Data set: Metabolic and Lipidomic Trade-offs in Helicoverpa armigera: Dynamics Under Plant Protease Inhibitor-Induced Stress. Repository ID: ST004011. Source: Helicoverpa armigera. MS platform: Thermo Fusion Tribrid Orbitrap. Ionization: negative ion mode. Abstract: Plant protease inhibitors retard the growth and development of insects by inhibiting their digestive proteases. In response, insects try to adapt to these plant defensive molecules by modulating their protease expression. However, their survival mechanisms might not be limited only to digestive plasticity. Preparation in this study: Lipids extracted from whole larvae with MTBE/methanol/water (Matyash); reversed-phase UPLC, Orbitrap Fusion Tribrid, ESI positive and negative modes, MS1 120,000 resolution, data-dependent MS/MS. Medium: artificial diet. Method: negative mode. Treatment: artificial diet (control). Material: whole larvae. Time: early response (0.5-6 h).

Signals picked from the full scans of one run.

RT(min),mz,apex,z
16.24,298.8877,4.5e4,-
16.24,492.8216,4.0e4,-
16.24,379.2691,3.6e4,-
16.24,328.1689,1.3e4,-
16.24,313.8809,8.3e3,-
16.27,434.8628,7.7e4,-
16.27,422.8370,2.7e4,-
16.27,898.7502,2.6e4,-
16.27,731.8359,2.6e4,-
16.27,377.0862,2.1e4,-
16.27,618.7680,2.0e4,-
16.27,497.1390,1.5e4,-
16.27,362.1670,1.2e4,-
16.27,426.8309,9.6e3,-
16.27,888.7213,9.0e3,-
16.27,856.7649,8.7e3,-
16.27,300.8847,8.4e3,-
16.30,323.9096,2.3e4,-
16.30,822.7311,1.5e4,-
16.30,253.1448,1.5e4,-
16.30,449.8558,1.3e4,-
16.30,444.8984,1.1e4,-
16.33,628.7969,5.0e4,-
16.33,339.2006,1.9e4,-
16.33,686.7558,1.9e4,-
16.33,752.7461,1.4e4,-
16.33,482.7927,1.3e4,-
16.33,393.8943,1.1e4,-
16.36,361.1636,4.3e4,-
16.36,424.8340,2.8e4,-
16.36,968.7350,2.0e4,-
16.36,410.9576,1.7e4,-
16.36,766.7692,1.4e4,-
16.36,707.8170,1.2e4,-
16.36,638.5938,8.9e3,-
16.38,240.9290,4.9e4,-
16.38,491.3602,2.2e4,-
16.38,966.7378,1.7e4,-
16.38,958.7058,1.2e4,-
16.38,813.8102,9.3e3,-
16.41,1170.0110,3.2e4,1
16.41,585.8313,1.7e4,-
16.41,342.9696,1.4e4,-
16.41,261.1347,1.1e4,-
16.41,1102.7126,8.9e3,-
16.41,902.7446,8.8e3,-
16.41,827.5653,8.6e3,-
16.41,857.7818,8.5e3,-
16.44,311.1691,2.0e4,-
16.44,598.9352,1.7e4,-
16.44,890.7184,1.5e4,-
16.44,378.2772,1.3e4,-
16.44,326.9842,1.2e4,-
16.44,1034.7255,1.2e4,-
16.44,359.0988,1.2e4,-
16.44,376.9109,1.0e4,-
16.44,486.9208,8.7e3,-
16.44,257.1761,8.6e3,-
16.47,840.7915,7.9e4,-
16.47,265.1483,2.2e4,-
16.47,390.8811,1.1e4,-
16.47,997.8280,8.6e3,-
16.50,696.7845,5.3e4,-
16.50,830.7627,3.5e4,-
16.50,799.8240,1.8e4,-
16.50,616.7708,1.7e4,-
16.50,754.7432,1.7e4,-
16.50,602.8354,1.0e4,-
16.53,762.7751,4.0e4,1
16.53,900.7474,2.8e4,-
16.53,504.8472,1.8e4,-
16.53,582.5308,1.7e4,-
16.53,684.7587,1.6e4,-
16.53,550.7803,1.5e4,-
16.53,653.8190,1.5e4,-
16.53,776.7977,1.3e4,-
16.53,318.9476,1.3e4,-
16.53,734.7944,9.3e3,-
16.53,480.7957,8.8e3,-
16.53,864.3296,8.6e3,-
16.56,842.7886,5.9e4,1
16.56,620.7652,8.7e3,-
16.59,562.8059,1.6e4,-
16.59,571.4986,1.2e4,-
16.59,768.7878,1.1e4,-
16.59,357.0936,1.0e4,-
16.59,688.7529,9.2e3,-
16.59,1185.7425,8.7e3,-
16.59,817.3286,8.6e3,-
16.62,610.5621,2.1e4,-
16.62,630.7936,1.7e4,-
16.62,530.9471,1.7e4,-
16.62,394.9716,1.5e4,-
16.62,503.8541,9.4e3,-
16.65,377.2733,6.4e4,-
16.65,708.8104,1.6e4,-
16.65,1104.7106,1.1e4,-
16.68,774.8009,7.7e4,-
16.68,764.7721,4.0e4,-
16.68,834.7568,1.1e4,-
